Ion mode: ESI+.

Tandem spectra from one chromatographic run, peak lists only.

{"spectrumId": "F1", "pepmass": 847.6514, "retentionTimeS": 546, "mass_to_charge": [847.6458, 845.6216, 844.5463, 845.5556, 843.5677, 844.0370, 845.0546, 846.0417, 309.2757, 843.6691], "h": [100, 32, 32, 30, 22, 20, 19, 12, 11, 10]}

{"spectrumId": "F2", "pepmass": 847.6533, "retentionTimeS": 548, "mass_to_charge": [847.6475, 845.5519, 845.6271, 845.0616, 844.5256, 844.6157, 843.5961, 844.5791, 843.5515, 307.2663], "h": [100, 20, 19, 13, 11, 8, 7, 6, 6, 5]}

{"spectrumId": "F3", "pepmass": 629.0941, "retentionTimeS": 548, "mass_to_charge": [627.4086, 627.4506, 133.0851, 140.0762, 626.3938, 81.0300, 357.3412, 267.8458, 595.0731, 323.1409], "h": [100, 72, 64, 64, 45, 42, 42, 40, 40, 39]}

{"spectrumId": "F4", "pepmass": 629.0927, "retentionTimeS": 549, "mass_to_charge": [629.0927, 627.4266, 626.4382, 211.0951, 626.9286, 625.4344, 627.3328, 163.1449, 228.1457, 267.1758], "h": [100, 27, 14, 10, 10, 10, 10, 9, 9, 8]}

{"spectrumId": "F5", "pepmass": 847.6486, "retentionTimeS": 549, "mass_to_charge": [847.6492, 845.6291, 843.5427, 844.5660, 845.0410, 846.0585, 843.6453, 844.0430, 307.2644, 173.0942], "h": [100, 27, 18, 18, 12, 9, 8, 8, 7, 6]}

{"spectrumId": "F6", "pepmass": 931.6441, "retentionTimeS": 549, "mass_to_charge": [931.6403, 929.6819, 928.6169, 927.6716, 928.1120, 307.2675, 928.6819, 929.2268, 443.1815, 847.5698], "h": [100, 25, 15, 13, 9, 8, 8, 8, 8, 7]}

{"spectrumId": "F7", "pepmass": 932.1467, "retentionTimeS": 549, "mass_to_charge": [932.1487, 930.6459, 929.6708, 930.1232, 929.6199, 929.1570, 928.5841, 928.1613, 927.6589, 929.0717], "h": [100, 42, 21, 18, 17, 16, 11, 8, 8, 8]}

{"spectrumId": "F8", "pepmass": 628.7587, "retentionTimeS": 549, "mass_to_charge": [628.7587, 626.4171, 625.4715, 625.4346, 625.3254, 625.9413, 582.5189, 625.0275, 208.9375, 626.9050], "h": [100, 13, 13, 8, 7, 7, 6, 6, 6, 6]}

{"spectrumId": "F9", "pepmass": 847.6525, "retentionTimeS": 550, "mass_to_charge": [847.6494, 845.6101, 845.0751, 845.5624, 844.5964, 846.0607, 844.0471, 843.5539, 291.2132, 283.2655], "h": [100, 16, 13, 13, 12, 11, 8, 7, 7, 6]}

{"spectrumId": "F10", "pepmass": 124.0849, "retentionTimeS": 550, "mass_to_charge": [124.0862, 83.0603], "h": [100, 3]}

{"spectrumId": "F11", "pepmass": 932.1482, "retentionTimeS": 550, "mass_to_charge": [932.1450, 930.6454, 928.5834, 928.6752, 929.6345, 929.6895, 929.5812, 847.5659, 890.1940, 811.5430], "h": [100, 38, 16, 14, 13, 10, 9, 9, 8, 7]}

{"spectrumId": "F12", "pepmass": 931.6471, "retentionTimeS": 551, "mass_to_charge": [931.6426, 929.1616, 929.6255, 929.6716, 928.6844, 848.0511, 847.5583, 927.6754, 763.4954, 928.6246], "h": [100, 10, 10, 10, 9, 8, 7, 7, 7, 6]}

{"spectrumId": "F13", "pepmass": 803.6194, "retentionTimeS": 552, "mass_to_charge": [803.6249, 801.6027, 801.5601, 800.0071, 800.5192, 799.5217, 800.6224, 801.0031, 642.3940, 218.0759], "h": [100, 37, 30, 12, 12, 8, 5, 5, 5, 4]}

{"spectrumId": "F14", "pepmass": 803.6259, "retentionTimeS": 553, "mass_to_charge": [803.6207, 801.6028, 801.0496, 800.5334, 799.5833, 799.5206, 389.2550, 716.9628, 800.5997, 311.2943], "h": [100, 32, 9, 7, 6, 5, 4, 4, 4, 4]}

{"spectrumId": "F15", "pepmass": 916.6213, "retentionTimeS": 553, "mass_to_charge": [916.6204, 915.1074, 914.6196, 914.6537, 913.5873, 914.6909, 913.6857, 309.2799, 913.0840, 836.5427], "h": [100, 24, 20, 20, 17, 16, 16, 15, 15, 15]}

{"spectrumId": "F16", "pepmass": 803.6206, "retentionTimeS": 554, "mass_to_charge": [803.6186, 801.6140, 801.5378, 800.5330, 802.0435, 801.0486, 800.0241, 799.5811, 799.6692, 801.9708], "h": [100, 15, 11, 6, 5, 4, 4, 3, 3, 2]}

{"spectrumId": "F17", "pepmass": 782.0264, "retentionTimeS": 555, "mass_to_charge": [782.0218, 779.5325, 778.5116, 777.9954, 779.5877, 779.0253, 780.0068, 241.2469, 233.1694, 722.4206], "h": [100, 54, 51, 45, 42, 40, 38, 29, 26, 26]}

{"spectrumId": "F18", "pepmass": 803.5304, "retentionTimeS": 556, "mass_to_charge": [803.5370, 801.6052, 801.5406, 800.5342, 800.0682, 799.5215, 175.1304, 307.2625, 117.0931, 801.0153], "h": [100, 48, 40, 37, 21, 21, 12, 12, 11, 11]}

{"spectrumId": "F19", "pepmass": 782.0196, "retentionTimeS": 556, "mass_to_charge": [782.0230, 311.2910, 309.2827, 778.5111, 779.5965, 778.6216, 780.0593, 779.4698, 233.1728, 117.0901], "h": [100, 41, 40, 35, 22, 18, 18, 18, 17, 16]}

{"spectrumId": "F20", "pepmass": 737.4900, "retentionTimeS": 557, "mass_to_charge": [737.4967, 735.5077, 734.4655, 495.3274, 670.4616, 734.9774, 267.1848, 215.1554, 435.2849, 693.4443], "h": [100, 19, 13, 13, 13, 12, 12, 11, 11, 10]}

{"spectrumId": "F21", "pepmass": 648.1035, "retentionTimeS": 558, "mass_to_charge": [648.1021, 645.4417, 646.4669, 644.4481, 206.1430, 313.1758, 645.1089, 646.5538, 333.2151, 165.1311], "h": [100, 42, 37, 36, 31, 28, 27, 26, 24, 23]}

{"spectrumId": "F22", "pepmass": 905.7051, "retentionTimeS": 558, "mass_to_charge": [902.0949, 903.6833, 175.1319, 309.2715, 902.5911, 903.1114, 903.6442, 737.4964, 901.6093, 312.3875], "h": [100, 94, 92, 77, 76, 70, 68, 57, 51, 43]}

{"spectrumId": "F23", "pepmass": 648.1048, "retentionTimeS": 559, "mass_to_charge": [648.1061, 644.9431, 645.4875, 646.4517, 644.4537, 645.4417, 115.0772, 646.4920, 623.4090, 117.0918], "h": [100, 13, 11, 11, 11, 7, 7, 6, 5, 5]}

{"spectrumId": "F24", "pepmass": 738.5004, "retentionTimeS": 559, "mass_to_charge": [738.4962, 736.4991, 735.4767, 735.0256, 736.0214, 736.9698, 736.8348, 735.8027, 694.4650, 485.2939], "h": [100, 83, 41, 38, 36, 31, 28, 27, 26, 24]}

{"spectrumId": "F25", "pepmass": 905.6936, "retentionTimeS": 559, "mass_to_charge": [905.6946, 903.6711, 902.0920, 902.5908, 901.6085, 825.5538, 902.6733, 311.2910, 904.0966, 309.2796], "h": [100, 13, 12, 8, 8, 7, 6, 6, 5, 5]}

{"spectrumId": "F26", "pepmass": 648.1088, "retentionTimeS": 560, "mass_to_charge": [648.1030, 646.4494, 215.1444, 645.4653, 380.2815, 644.4551, 645.5544, 117.0902, 151.1054, 267.8521], "h": [100, 11, 9, 7, 6, 6, 6, 6, 6, 5]}

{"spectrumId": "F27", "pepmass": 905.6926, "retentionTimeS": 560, "mass_to_charge": [905.6910, 903.6802, 902.0901, 117.0895, 902.6107, 525.3751, 903.5948, 821.0389, 851.5383, 904.1150], "h": [100, 18, 16, 12, 11, 11, 10, 9, 8, 8]}

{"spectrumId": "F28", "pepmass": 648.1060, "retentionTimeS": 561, "mass_to_charge": [648.1072, 645.4734, 186.1201, 643.4343, 646.4763, 646.4473, 645.9573, 383.1983, 247.1506, 189.1173], "h": [100, 16, 11, 8, 7, 7, 6, 5, 5, 4]}

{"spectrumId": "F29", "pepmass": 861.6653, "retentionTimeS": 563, "mass_to_charge": [861.6695, 859.6544, 859.5774, 858.6000, 858.0521, 859.0706, 858.5652, 79.0592, 857.6236, 234.2297], "h": [100, 35, 17, 8, 8, 8, 8, 6, 6, 5]}

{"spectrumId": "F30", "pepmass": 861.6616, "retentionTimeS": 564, "mass_to_charge": [861.6653, 859.6412, 857.5680, 858.5870, 860.0577, 859.5557, 859.0651, 857.6792, 101.0950, 859.4590], "h": [100, 15, 8, 8, 8, 7, 6, 6, 5, 5]}

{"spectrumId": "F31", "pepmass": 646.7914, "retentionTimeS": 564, "mass_to_charge": [643.4415, 99.0830, 641.4467, 626.9268, 409.2614, 481.2517, 81.0681, 210.1226, 273.1772, 267.1784], "h": [100, 90, 78, 70, 64, 60, 55, 54, 52, 49]}

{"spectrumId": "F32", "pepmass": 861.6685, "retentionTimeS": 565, "mass_to_charge": [861.6653, 859.6499, 858.5806, 859.5570, 858.0936, 777.0208, 860.0839, 857.6736, 782.0227, 857.6478], "h": [100, 14, 10, 7, 6, 6, 6, 4, 4, 4]}

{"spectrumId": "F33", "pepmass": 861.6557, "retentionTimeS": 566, "mass_to_charge": [861.6677, 857.5787, 859.6696, 859.5275, 860.0799, 857.6701, 859.5865, 175.1388, 858.5403, 859.0425], "h": [100, 9, 7, 7, 6, 6, 6, 5, 5, 5]}

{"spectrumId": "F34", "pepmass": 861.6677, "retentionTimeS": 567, "mass_to_charge": [861.6691, 859.6371, 858.5589, 859.5791, 857.6000, 860.0590, 859.0840, 803.5687, 313.2010, 251.0772], "h": [100, 13, 10, 10, 9, 8, 8, 7, 6, 6]}

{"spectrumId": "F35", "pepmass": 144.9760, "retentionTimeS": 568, "mass_to_charge": [121.9651, 131.9606, 123.9638], "h": [100, 42, 7]}

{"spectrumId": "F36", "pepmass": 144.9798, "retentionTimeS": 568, "mass_to_charge": [121.9651, 144.9808, 131.9610], "h": [100, 37, 25]}

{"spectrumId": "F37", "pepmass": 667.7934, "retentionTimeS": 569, "mass_to_charge": [667.7853, 665.9576, 665.4780, 665.4559, 664.4329, 655.0716, 244.1609, 117.0892, 664.1712, 666.1983], "h": [100, 39, 26, 25, 21, 18, 17, 15, 14, 14]}

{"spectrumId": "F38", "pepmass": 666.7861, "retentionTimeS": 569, "mass_to_charge": [666.7825, 664.4347, 663.4460, 608.3871, 663.5076, 439.1922, 663.4180, 586.3352, 663.5665, 332.2308], "h": [100, 53, 40, 38, 35, 26, 25, 24, 24, 21]}

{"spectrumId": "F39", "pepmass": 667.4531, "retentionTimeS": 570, "mass_to_charge": [667.4521, 665.4492, 665.3331, 639.4196, 630.2549, 283.2597, 233.1808, 661.6468, 665.3815, 665.5712], "h": [100, 20, 10, 9, 8, 7, 7, 7, 7, 7]}

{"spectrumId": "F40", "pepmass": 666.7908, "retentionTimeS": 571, "mass_to_charge": [87.0418, 664.4572, 207.1017, 357.1496, 81.0301, 244.1767, 247.8350, 664.5169, 195.8040, 214.1338], "h": [100, 72, 69, 69, 67, 63, 55, 54, 51, 51]}

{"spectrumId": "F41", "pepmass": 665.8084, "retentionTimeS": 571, "mass_to_charge": [663.3442, 663.4612, 641.4404, 663.4175, 663.3030, 211.0936, 194.1046, 213.1838, 501.1826, 662.4442], "h": [100, 76, 74, 54, 44, 43, 40, 40, 40, 40]}

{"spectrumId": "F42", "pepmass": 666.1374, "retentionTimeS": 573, "mass_to_charge": [663.4562, 663.0858, 495.2673, 627.0977, 664.4703, 663.7060, 657.4472, 265.1057, 325.2259, 177.1179], "h": [100, 76, 67, 65, 57, 53, 52, 51, 51, 45]}

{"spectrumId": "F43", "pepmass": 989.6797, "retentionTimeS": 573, "mass_to_charge": [989.6871, 987.7263, 906.1315, 467.3851, 956.6315, 246.1499, 766.9812, 309.2755, 825.5151, 503.3186], "h": [100, 33, 17, 15, 15, 14, 13, 13, 13, 12]}

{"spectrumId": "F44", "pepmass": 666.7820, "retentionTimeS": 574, "mass_to_charge": [666.7816, 663.4705, 608.3608, 215.1438, 664.4691, 291.2124, 325.2079, 327.0806, 389.2505, 664.4001], "h": [100, 19, 18, 17, 17, 15, 14, 14, 13, 13]}

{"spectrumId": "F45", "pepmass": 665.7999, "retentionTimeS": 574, "mass_to_charge": [663.4406, 663.9460, 175.1303, 662.7546, 115.0755, 248.1665, 437.2830, 99.0818, 438.8083, 363.9169], "h": [100, 91, 87, 84, 78, 70, 70, 68, 65, 58]}

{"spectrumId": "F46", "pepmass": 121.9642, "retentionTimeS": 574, "mass_to_charge": [121.9661, 116.9734, 80.9382], "h": [100, 6, 4]}

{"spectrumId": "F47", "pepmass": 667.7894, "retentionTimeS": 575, "mass_to_charge": [667.7884, 665.9517, 117.0870, 665.3365, 215.1427, 169.0471, 505.3362, 664.4818, 625.6330, 614.6580], "h": [100, 7, 5, 5, 4, 4, 4, 4, 3, 3]}

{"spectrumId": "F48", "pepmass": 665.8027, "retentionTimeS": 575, "mass_to_charge": [663.4612, 663.4185, 607.3998, 663.3641, 273.1865, 495.2663, 117.0907, 662.7519, 467.7989, 619.3753], "h": [100, 79, 75, 64, 60, 55, 54, 49, 47, 46]}

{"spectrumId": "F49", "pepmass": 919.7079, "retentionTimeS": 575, "mass_to_charge": [919.7044, 917.6917, 916.1014, 916.6171, 916.6968, 677.9799, 915.5733, 915.6132, 307.2746, 619.8890], "h": [100, 29, 18, 14, 12, 11, 10, 9, 9, 9]}

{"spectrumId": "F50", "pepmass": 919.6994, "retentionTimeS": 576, "mass_to_charge": [919.7033, 916.0980, 916.6133, 917.6806, 916.6673, 918.1015, 917.5856, 893.1055, 882.1143, 917.1542], "h": [100, 12, 11, 7, 5, 5, 5, 5, 5, 5]}

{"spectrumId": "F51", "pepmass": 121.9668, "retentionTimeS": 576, "mass_to_charge": [121.9656, 122.0705, 122.0946, 121.0771], "h": [100, 8, 5, 4]}

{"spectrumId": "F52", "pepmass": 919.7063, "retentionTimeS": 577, "mass_to_charge": [919.7103, 916.5851, 848.0620, 915.6414, 283.2666, 583.3950, 275.0163, 834.5421, 309.9711, 915.5880], "h": [100, 22, 10, 10, 9, 9, 8, 8, 8, 8]}

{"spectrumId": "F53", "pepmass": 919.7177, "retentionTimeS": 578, "mass_to_charge": [919.7067, 918.1179, 916.1236, 839.5616, 916.6194, 789.9890, 917.1071, 916.7689, 678.3155, 273.1898], "h": [100, 18, 16, 13, 13, 9, 8, 7, 7, 6]}

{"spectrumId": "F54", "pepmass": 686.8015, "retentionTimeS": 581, "mass_to_charge": [686.7950, 683.4755, 683.9847, 684.5594, 684.9506, 684.4943, 291.1586, 117.0893, 408.2626, 336.7235], "h": [100, 68, 43, 19, 17, 15, 14, 14, 11, 10]}

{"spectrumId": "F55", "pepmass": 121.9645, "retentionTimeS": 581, "mass_to_charge": [121.9651, 122.0942], "h": [100, 9]}

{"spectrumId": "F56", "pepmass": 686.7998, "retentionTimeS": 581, "mass_to_charge": [686.8038, 683.4854, 684.4617, 684.9783, 683.9801, 273.1918, 117.0914, 685.1382, 682.9767, 215.1407], "h": [100, 53, 33, 24, 21, 16, 14, 13, 12, 12]}

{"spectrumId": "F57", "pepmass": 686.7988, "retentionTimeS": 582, "mass_to_charge": [686.7988, 683.4780, 683.9861, 684.4585, 684.9692, 175.1316, 574.8942, 684.3796, 139.0731, 214.1356], "h": [100, 31, 27, 19, 13, 8, 8, 7, 7, 7]}

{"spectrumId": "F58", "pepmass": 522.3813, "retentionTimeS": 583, "mass_to_charge": [522.3829, 196.0991, 151.1533, 520.4922, 520.5482, 236.0718, 261.0764, 520.3817, 191.1353, 268.3102], "h": [100, 13, 12, 10, 9, 8, 8, 8, 8, 8]}

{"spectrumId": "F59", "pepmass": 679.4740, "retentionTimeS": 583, "mass_to_charge": [676.7899, 677.1206, 677.4551, 677.7865, 117.0907, 679.4656, 227.8089, 676.4492, 582.3770, 452.7680], "h": [100, 89, 79, 45, 25, 24, 18, 17, 16, 13]}

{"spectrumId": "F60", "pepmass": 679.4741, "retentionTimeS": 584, "mass_to_charge": [677.1191, 676.7841, 677.4500, 677.7914, 157.1046, 244.1643, 117.0898, 266.8386, 331.2328, 437.2883], "h": [100, 74, 45, 34, 12, 11, 10, 10, 10, 10]}
